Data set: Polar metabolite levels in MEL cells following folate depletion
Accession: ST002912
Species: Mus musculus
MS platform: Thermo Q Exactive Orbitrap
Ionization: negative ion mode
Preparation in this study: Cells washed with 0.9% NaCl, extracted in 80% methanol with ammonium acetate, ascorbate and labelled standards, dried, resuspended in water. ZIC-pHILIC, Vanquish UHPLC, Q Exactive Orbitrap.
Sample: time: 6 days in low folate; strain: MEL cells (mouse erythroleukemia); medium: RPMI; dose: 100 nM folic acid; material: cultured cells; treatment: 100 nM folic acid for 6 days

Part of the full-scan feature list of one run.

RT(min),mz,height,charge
12.26,463.005,6.4e4,-
12.26,363.036,5.8e4,-
12.26,310.969,5.7e4,-
12.26,169.493,5.6e4,-
12.26,136.940,5.5e4,-
12.26,409.045,4.7e4,-
12.26,376.937,3.5e4,-
12.30,375.039,2.4e5,-
12.30,118.942,2.4e5,-
12.30,213.002,2.2e5,-
12.30,138.971,1.5e5,-
12.30,246.978,1.2e5,-
12.30,126.989,9.7e4,-
12.30,114.996,6.8e4,-
12.30,358.056,6.7e4,-
12.30,169.000,6.2e4,-
12.30,167.992,6.0e4,-
12.30,130.999,4.4e4,-
12.30,145.000,3.5e4,-
12.30,123.057,3.2e4,-
12.34,371.976,3.7e5,-
12.34,191.028,3.2e5,-
12.34,450.950,1.8e5,-
12.34,187.025,9.0e4,-
12.34,252.982,9.0e4,-
12.34,107.934,6.3e4,-
12.34,158.083,4.4e4,-
12.34,137.025,3.9e4,-
12.34,127.898,3.9e4,-
12.34,166.015,3.5e4,-
12.34,156.067,2.5e4,-
12.38,190.950,1.6e5,-
12.38,493.455,7.4e4,-
12.38,169.099,5.9e4,-
12.38,250.987,5.4e4,-
12.38,504.440,4.6e4,-
12.38,668.170,3.8e4,-
12.38,82.030,3.3e4,-
12.38,248.974,3.3e4,-
12.38,93.035,2.8e4,-
